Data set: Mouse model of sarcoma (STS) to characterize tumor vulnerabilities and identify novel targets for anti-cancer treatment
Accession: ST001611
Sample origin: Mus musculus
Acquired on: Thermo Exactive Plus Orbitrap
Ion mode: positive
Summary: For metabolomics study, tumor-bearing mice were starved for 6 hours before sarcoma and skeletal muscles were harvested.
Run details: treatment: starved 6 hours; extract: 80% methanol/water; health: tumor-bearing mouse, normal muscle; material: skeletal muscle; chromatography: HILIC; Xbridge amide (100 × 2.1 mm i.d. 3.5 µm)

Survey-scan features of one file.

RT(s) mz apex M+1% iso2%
107 265.107 1.2e5 - -
107 74.071 1.2e5 - -
107 313.237 1.1e5 - -
107 257.058 1.1e5 - -
107 103.054 1.1e5 - -
107 764.544 1.1e5 - -
107 177.114 1.1e5 - -
107 144.081 1.1e5 - -
107 357.215 1.0e5 - -
107 437.165 1.0e5 - -
107 333.955 1.0e5 - -
107 401.232 1.0e5 - -
107 293.115 1.0e5 - -
107 513.321 1.0e5 - -
107 260.165 9.6e4 - -
107 328.155 9.6e4 - -
107 96.794 9.4e4 - -
107 131.086 9.3e4 - -
107 118.069 9.3e4 - -
107 260.078 8.9e4 - -
107 274.217 8.8e4 - -
107 159.117 8.6e4 - -
107 361.986 8.5e4 - -
107 157.101 8.3e4 - -
107 292.264 8.3e4 - -
107 163.076 8.1e4 - -
107 466.235 7.9e4 - -
107 148.025 7.8e4 - -
107 575.503 7.6e4 - -
107 200.118 7.5e4 - -
107 366.207 7.5e4 - -
107 274.084 7.4e4 - -
107 311.165 7.3e4 - -
107 199.076 7.1e4 - -
107 179.143 7.1e4 - -
107 335.259 7.0e4 - -
107 357.170 6.9e4 - -
107 299.201 6.8e4 - -
107 95.049 5.3e4 - -
108 233.111 5.1e5 15 -
108 93.070 4.7e5 - -
108 409.162 4.5e5 26 -
108 138.092 4.4e5 - -
108 286.238 3.4e5 - -
108 207.095 2.5e5 - -
108 325.228 2.5e5 - -
108 340.284 2.5e5 - -
108 278.248 2.3e5 - -
108 132.081 2.0e5 - -
108 429.290 1.9e5 - -
108 435.168 1.9e5 - -
108 158.154 1.9e5 - -
108 214.159 1.8e5 - -
108 111.044 1.7e5 - -
108 706.470 1.6e5 - -
108 611.370 1.6e5 - -
108 191.180 1.5e5 - -
108 264.196 1.5e5 - -
108 246.149 1.4e5 - -
108 291.186 1.3e5 - -
108 250.180 1.2e5 - -
108 222.149 1.2e5 - -
108 717.390 1.2e5 - -
108 314.248 1.2e5 - -
108 445.322 1.1e5 - -
108 261.196 1.1e5 - -
108 223.950 1.1e5 - -
108 240.196 1.0e5 - -
108 364.285 1.0e5 - -
108 192.626 9.9e4 - -
108 147.081 9.8e4 - -
108 247.178 9.6e4 - -
108 296.259 9.4e4 - -
108 263.092 9.3e4 - -
108 485.289 9.2e4 - -
108 600.449 9.1e4 - -
108 188.143 8.4e4 - -
108 175.112 8.2e4 - -
108 94.065 8.1e4 - -
108 123.081 7.4e4 - -
108 145.101 7.3e4 - -
108 253.979 7.0e4 - -
108 113.060 6.9e4 - -
108 216.139 6.5e4 - -
108 292.227 6.4e4 - -
108 290.212 6.4e4 - -
108 200.201 6.3e4 - -
108 127.039 5.6e4 - -
108 107.086 4.4e4 - -
109 208.133 5.5e5 - -
109 654.332 5.1e5 34 -
109 425.136 4.3e5 28 -
109 345.233 4.1e5 23 -
109 166.112 3.8e5 - -
109 336.232 3.6e5 30 -
109 201.117 3.2e5 - -
109 147.095 2.9e5 - -
109 300.993 2.8e5 - -
109 173.111 2.4e5 - -
109 200.144 2.3e5 - -
